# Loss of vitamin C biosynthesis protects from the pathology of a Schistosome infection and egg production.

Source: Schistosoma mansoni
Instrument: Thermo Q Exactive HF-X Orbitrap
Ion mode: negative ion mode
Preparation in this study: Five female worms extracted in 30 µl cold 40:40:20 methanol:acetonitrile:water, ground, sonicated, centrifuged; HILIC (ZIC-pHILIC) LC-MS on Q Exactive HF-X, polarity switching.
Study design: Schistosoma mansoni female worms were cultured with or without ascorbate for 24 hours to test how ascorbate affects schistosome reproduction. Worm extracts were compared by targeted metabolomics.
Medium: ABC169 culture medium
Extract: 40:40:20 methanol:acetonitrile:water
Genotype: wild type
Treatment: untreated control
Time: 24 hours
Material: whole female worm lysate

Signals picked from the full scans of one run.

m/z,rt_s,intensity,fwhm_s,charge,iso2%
283.264,67,1.4e9,10,-,-
239.202,67,4.1e7,8,1,-
255.310,67,4.0e7,8,1,-
293.179,67,2.6e7,8,1,7
285.271,67,2.2e7,9,-,-
303.233,67,1.9e7,6,1,-
239.060,67,1.9e7,8,-,-
167.144,67,1.6e7,8,-,-
223.028,67,1.4e7,9,-,-
539.504,67,1.4e7,7,1,-
212.137,67,1.2e7,12,-,-
279.164,67,1.2e7,10,1,-
279.233,67,1.1e7,8,1,-
94.981,67,9.9e6,12,-,-
154.063,67,8.1e6,8,-,-
307.264,67,6.5e6,8,1,-
277.144,67,5.7e6,8,-,-
421.155,67,5.3e6,5,-,-
327.233,67,5.0e6,6,-,-
321.211,67,4.4e6,12,-,-
329.249,67,3.6e6,8,-,-
223.134,67,3.5e6,12,-,-
256.236,68,7.3e8,9,1,-
311.169,68,1.4e8,10,1,5
325.184,68,1.2e8,11,1,5
241.217,68,8.1e7,10,1,-
339.200,68,7.9e7,11,1,5
297.153,68,5.9e7,9,1,4
255.156,68,3.6e7,11,1,-
255.307,68,3.1e7,10,1,-
265.148,68,3.0e7,9,1,-
297.243,68,2.9e7,8,1,-
255.225,68,2.7e7,12,1,-
255.241,68,2.5e7,9,-,-
239.129,68,1.8e7,8,-,-
511.473,68,1.7e7,8,1,9
253.218,68,1.3e7,9,-,-
255.243,68,9.6e6,10,-,-
273.127,68,9.4e6,8,2,-
249.150,68,8.6e6,11,1,-
255.220,68,7.9e6,6,-,-
385.179,68,5.2e6,8,-,-
307.159,68,5.1e6,8,-,-
309.175,68,4.7e6,9,-,-
367.358,68,4.3e6,12,-,-
225.397,68,4.1e6,14,-,-
355.168,68,3.8e6,7,-,-
367.285,68,3.7e6,8,-,-
323.190,68,3.6e6,8,-,-
332.174,68,3.3e6,10,-,-
195.139,69,1.5e7,9,1,-
310.283,69,4.9e6,11,-,-
236.096,69,4.5e6,5,-,-
249.153,69,4.2e6,7,-,-
319.228,69,3.3e6,9,-,-
227.202,70,1.4e8,10,1,-
269.212,70,5.1e7,8,1,-
299.259,70,1.9e7,9,1,-
135.945,70,1.4e7,12,-,-
283.351,70,8.2e6,9,-,-
225.186,70,8.2e6,11,1,-
447.134,70,7.7e6,9,1,-
256.160,70,5.8e6,9,-,-
504.177,70,4.7e6,8,-,-
270.252,70,4.3e6,10,-,-
295.228,70,4.2e6,10,-,-
197.155,71,4.9e7,8,1,-
213.186,71,4.8e7,7,1,-
293.176,71,2.7e7,7,1,-
255.197,71,1.3e7,9,-,-
269.139,71,1.1e7,7,-,-
233.155,71,9.8e6,9,-,-
255.223,71,8.3e6,12,-,-
137.940,71,6.6e6,12,-,-
211.170,71,5.6e6,10,-,-
229.181,71,4.8e6,7,-,-
311.223,71,4.4e6,10,-,-
351.221,71,3.9e6,11,-,-
199.170,72,1.7e8,8,1,-
885.550,72,3.4e7,8,1,16
255.227,72,2.2e7,12,-,-
165.041,72,1.9e7,9,-,-
183.139,72,1.6e7,8,1,-
236.105,72,1.1e7,8,1,-
207.139,72,9.3e6,10,-,-
283.256,72,9.2e6,12,-,-
283.257,72,8.5e6,7,-,-
283.192,72,6.9e6,7,-,-
465.304,72,6.0e6,12,1,-
861.550,72,4.5e6,6,1,-
220.147,72,4.5e6,9,-,-
99.009,72,4.4e6,7,-,-
835.534,72,4.2e6,8,-,-
135.971,72,3.9e6,14,-,-
286.130,72,3.8e6,7,-,-
255.211,72,3.3e6,10,-,-
185.155,73,5.8e7,6,1,-
241.181,73,8.7e6,8,-,-
221.155,73,7.6e6,12,1,-
313.239,73,5.3e6,11,-,-
857.519,73,4.7e6,7,1,-
225.062,73,4.6e6,8,-,-
834.529,73,4.2e6,7,-,-
99.045,73,4.1e6,10,-,-
149.009,73,3.8e6,7,-,-
271.228,74,4.0e7,8,1,-
225.150,74,9.3e6,10,-,-
838.562,74,8.9e6,9,1,-
248.093,74,7.2e6,6,-,-
257.212,74,5.8e6,12,-,-
229.144,74,4.9e6,8,-,-
253.145,76,1.4e8,6,1,-
171.139,76,1.3e8,6,1,-
209.155,76,1.2e8,6,1,-
292.083,76,6.7e7,6,1,-
169.123,76,1.5e7,7,1,-
187.134,76,1.3e7,6,-,-
350.197,76,9.7e6,8,1,-
227.165,76,8.8e6,6,-,-
215.165,76,8.3e6,9,-,-
285.207,76,7.7e6,6,1,-
255.161,76,6.9e6,6,-,-
810.530,76,6.2e6,8,1,-
836.546,76,6.0e6,7,1,-
201.150,76,4.7e6,8,-,-
243.196,76,4.7e6,9,-,-
197.118,76,4.3e6,9,-,-
315.254,76,4.0e6,12,-,-
269.176,76,3.7e6,7,-,-
249.032,76,3.6e6,5,-,-
157.123,77,3.8e8,5,1,-
155.108,77,1.6e8,5,1,-
213.150,77,3.3e7,6,1,-
199.134,77,1.3e7,6,1,-
227.129,77,9.2e6,7,1,-
241.145,77,7.6e6,7,-,-
169.087,77,7.1e6,6,-,-
187.007,77,6.8e6,5,-,-
498.289,77,6.7e6,5,-,-
243.160,77,4.7e6,5,-,-
221.082,77,4.1e6,5,-,-
215.129,77,4.0e6,9,-,-
257.139,77,3.3e6,10,-,-
192.049,78,2.7e8,5,1,4
157.123,78,2.7e8,6,1,-
599.320,78,1.8e8,3,1,-
333.092,78,1.8e8,5,1,5
135.045,78,1.5e8,3,1,-
248.080,78,1.5e8,5,2,-
289.102,78,6.6e7,5,1,-
143.108,78,5.1e7,5,1,-
185.082,78,1.9e7,5,1,-
173.118,78,1.8e7,6,1,-
255.088,78,1.6e7,3,-,-
101.061,78,1.6e7,3,1,-
241.072,78,1.3e7,6,-,-
619.289,78,1.1e7,3,-,-
249.078,78,1.1e7,3,-,-
187.098,78,9.3e6,6,-,-
185.118,78,7.9e6,6,-,-
262.096,78,7.5e6,5,-,-
127.076,78,6.5e6,6,-,-
201.113,78,6.2e6,5,-,-
277.156,78,5.9e6,3,-,-
508.340,78,5.3e6,6,-,-
506.325,78,4.4e6,5,-,-
462.299,78,4.4e6,5,-,-
243.124,78,4.3e6,5,-,-
153.056,78,3.9e6,7,-,-
497.167,78,3.7e6,5,-,-
159.103,78,3.5e6,5,-,-
177.092,78,3.5e6,7,-,-
129.092,79,8.6e7,3,-,-
115.076,79,8.4e7,5,1,-
171.103,79,2.4e7,5,-,-
436.283,79,1.2e7,5,-,-
480.309,79,1.2e7,6,-,-
554.346,79,1.0e7,5,-,-
582.378,79,8.9e6,6,1,-
141.092,79,6.0e6,6,-,-
113.061,79,4.6e6,10,-,-
199.098,79,4.6e6,5,-,-
215.093,79,4.0e6,7,-,-
149.061,79,3.9e6,6,-,-
151.076,79,3.5e6,8,-,-
163.076,79,3.3e6,5,-,-
101.061,83,2.2e7,15,-,-
218.103,85,1.5e7,9,1,-
129.056,85,1.4e7,10,1,-
165.019,85,9.4e6,8,1,-
131.035,85,6.1e6,9,1,-
121.029,85,5.0e6,19,-,-
101.024,85,3.7e6,10,-,-
135.045,86,1.6e8,10,-,-
119.035,86,1.1e7,11,-,-
141.017,86,7.0e6,16,-,-
124.040,86,3.5e6,7,1,-
117.056,88,6.9e6,15,-,-
128.035,88,6.2e6,25,-,-
87.045,95,4.9e6,7,-,-
211.134,99,6.9e6,7,-,-
135.045,101,9.1e7,17,-,-
141.017,101,5.8e6,7,-,-
87.045,106,6.9e6,11,-,-
128.035,111,6.5e6,13,1,-
94.981,114,2.2e7,10,-,-
108.996,114,5.6e6,5,-,-
166.054,114,4.3e6,14,1,5
244.029,115,9.8e6,12,1,4
135.945,115,8.8e6,12,1,38
141.017,115,6.6e6,11,-,-
117.056,115,6.6e6,14,-,-
353.049,115,6.5e6,11,1,3
325.184,115,6.5e6,48,1,-
311.169,115,6.4e6,23,1,-
129.056,115,5.9e6,11,-,-
339.200,115,4.8e6,23,1,-
135.045,118,7.0e7,15,-,-
114.936,118,1.6e7,8,-,-
155.002,118,1.2e7,51,-,-
101.061,119,7.2e6,12,-,-
108.996,119,6.4e6,10,-,-
94.981,121,1.9e7,8,-,-
114.936,126,2.7e7,10,-,-
117.056,126,4.9e6,9,-,-
114.936,130,3.4e7,3,-,-
116.934,130,2.3e7,12,-,-
141.017,130,8.1e6,15,1,-
114.936,132,4.9e7,5,-,-
101.061,135,9.0e6,14,-,-
141.017,135,8.0e6,16,-,-
157.123,135,6.3e6,37,-,-
117.056,135,4.7e6,10,-,-
173.950,135,3.9e6,12,-,-
114.936,136,5.1e7,5,-,-
94.981,137,1.2e7,5,-,-
114.936,138,5.9e7,5,-,-
116.934,138,3.0e7,11,-,-
101.061,138,8.0e6,5,-,-
135.045,140,5.0e7,6,-,-
121.031,140,3.7e6,49,-,-
114.936,141,7.7e7,10,-,-
125.900,141,3.7e6,33,-,-
116.934,143,3.4e7,10,-,-
149.905,143,4.3e6,11,-,-
87.045,146,7.7e6,7,-,-
129.092,146,5.3e6,11,-,-
87.045,153,7.7e6,7,-,-
101.061,153,7.0e6,8,-,-
114.936,154,1.0e8,8,-,-
94.981,154,1.3e7,18,-,-
127.040,154,9.2e6,27,1,-
206.960,154,3.3e6,33,-,-
123.902,160,1.1e7,9,-,-
147.946,160,5.4e6,35,-,-
114.936,161,9.0e7,8,1,52
244.029,161,1.4e7,8,1,-
129.092,161,1.3e7,12,1,-
173.950,161,6.0e6,7,-,-
135.971,163,4.2e7,6,1,8
135.971,164,1.1e8,6,1,3
192.049,164,8.6e7,6,1,4
115.076,164,6.7e7,5,1,-
333.092,164,5.0e7,6,1,5
185.082,164,2.0e7,5,1,-
129.056,164,2.0e7,6,1,-
171.103,164,1.9e7,5,1,-
207.012,164,1.8e7,5,1,2
289.102,164,1.7e7,6,1,4
145.087,164,1.0e7,3,-,-
137.024,164,9.8e6,5,-,-
139.007,164,8.3e6,5,-,-
173.118,164,6.9e6,6,1,-
180.034,164,6.5e6,6,-,-
187.098,164,5.2e6,6,-,-
199.007,164,5.0e6,5,-,-
298.943,164,4.9e6,5,-,-
283.119,164,4.3e6,6,-,-
199.098,164,4.1e6,6,-,-
127.076,164,4.0e6,5,-,-
163.076,164,3.8e6,5,-,-
185.028,164,3.7e6,6,-,-
195.066,164,3.5e6,5,-,-
171.012,165,1.3e8,5,1,4
101.061,165,1.9e7,8,1,-
165.019,165,1.1e7,11,1,-
554.346,165,7.6e6,6,1,-
582.378,165,7.0e6,7,1,5
255.088,165,6.4e6,5,2,-
149.061,165,6.0e6,5,-,-
508.341,165,3.4e6,6,1,-
157.087,165,3.4e6,5,-,-
113.061,165,3.3e6,5,-,-
135.045,166,3.7e8,6,1,-
248.080,166,3.3e7,6,2,-
436.283,166,3.2e7,6,1,3
480.309,166,2.6e7,6,1,4
885.551,166,1.6e7,5,1,16
464.315,166,1.2e7,5,1,-
87.045,166,1.0e7,7,-,-
462.299,166,9.2e6,5,1,-
506.325,166,6.2e6,5,1,-
452.278,166,5.1e6,7,1,-
99.009,166,3.6e6,11,-,-
838.562,168,4.2e6,7,1,-
94.981,171,1.8e7,9,-,-
87.045,174,9.9e6,9,-,-
141.017,174,6.7e6,8,-,-
233.104,176,8.4e6,9,1,-
99.009,176,5.3e6,47,-,-
218.103,176,3.5e6,39,1,-
166.054,176,3.3e6,40,-,-
94.981,177,2.6e7,8,-,-
135.945,177,8.4e6,15,1,-
117.056,177,7.3e6,17,-,-
141.017,180,6.4e6,25,-,-
87.045,181,8.9e6,7,-,-
94.981,182,1.2e7,10,-,-
135.945,185,9.2e6,22,-,-
101.061,185,7.5e6,24,-,-
135.074,185,3.4e6,23,-,-
135.045,189,2.6e8,11,-,-
94.981,189,1.9e7,15,-,-
121.030,189,7.2e6,5,-,-
124.991,190,3.8e6,9,-,-
114.936,193,4.1e6,15,-,-
87.045,195,9.6e6,7,-,-
111.020,195,8.6e6,17,1,-
135.045,197,1.8e8,8,-,-
111.020,197,7.8e6,6,1,-
353.049,198,1.6e8,15,1,4
599.320,198,9.0e7,9,1,6
129.056,198,8.0e6,18,-,-
117.056,198,6.5e6,16,-,-
124.991,198,5.7e6,6,-,-
131.035,198,3.8e6,36,-,-
375.031,198,3.4e6,16,1,-
121.029,199,1.3e7,14,-,-
384.972,200,4.6e6,81,-,-
571.289,202,3.3e6,8,1,7
121.030,203,1.2e7,5,-,-
117.056,203,4.1e6,13,-,-
129.056,205,5.7e6,6,-,-
87.045,206,1.1e7,13,-,-
135.045,211,1.0e7,6,-,-
168.989,211,3.6e6,9,-,-
87.045,212,9.5e6,15,-,-
85.029,212,3.6e6,23,-,-
141.017,213,3.7e6,6,-,-
168.989,214,4.0e6,6,-,-
87.045,215,5.9e6,6,-,-
85.030,217,4.3e6,5,-,-
121.030,218,1.3e7,13,1,-
119.035,218,6.6e6,10,-,-
135.971,218,4.4e6,18,-,-
117.056,218,3.5e6,7,-,-
168.989,221,3.3e6,5,-,-
121.030,226,9.1e6,9,-,-
117.056,226,3.3e6,13,-,-
87.045,228,9.6e6,10,-,-
168.989,231,3.5e6,8,-,-
129.056,233,5.9e6,10,-,-
85.030,235,5.5e6,25,1,-
135.045,235,3.3e6,17,-,-
137.036,236,4.3e6,17,-,-
101.061,236,3.3e6,24,-,-
128.942,237,4.2e6,6,-,-
119.035,241,8.1e6,5,-,-
129.056,241,6.8e6,13,-,-
131.035,241,4.9e6,8,-,-
117.056,242,5.2e6,6,-,-
99.009,243,6.0e6,7,-,-
128.035,244,4.0e6,17,-,-
168.989,244,3.7e6,13,-,-
128.942,245,1.4e7,5,1,33
117.056,246,5.2e6,6,1,-
119.035,248,8.6e6,7,-,-
85.030,248,4.8e6,9,-,-
128.942,249,1.2e7,5,1,15
134.047,249,4.0e6,14,-,-
137.036,258,9.1e6,11,1,-
128.035,260,4.1e6,17,-,-
176.093,260,3.6e6,16,-,-
283.264,264,2.2e7,8,1,1
141.017,264,1.3e7,26,-,-
256.236,264,6.4e6,42,-,-
87.009,264,6.3e6,3,-,-
119.035,265,9.6e6,5,-,-
87.009,266,1.3e7,7,-,-
87.009,268,1.5e7,6,-,-
87.009,269,2.1e7,7,-,-
87.009,270,2.6e7,6,-,-
87.009,272,3.2e7,3,-,-
243.062,273,3.4e6,17,1,1
135.971,273,3.3e6,37,-,-
87.009,274,5.6e7,5,-,-
130.087,277,6.9e6,3,-,-
87.009,278,7.6e7,6,1,-
128.035,281,3.7e6,6,-,-
87.009,282,6.4e7,6,1,-
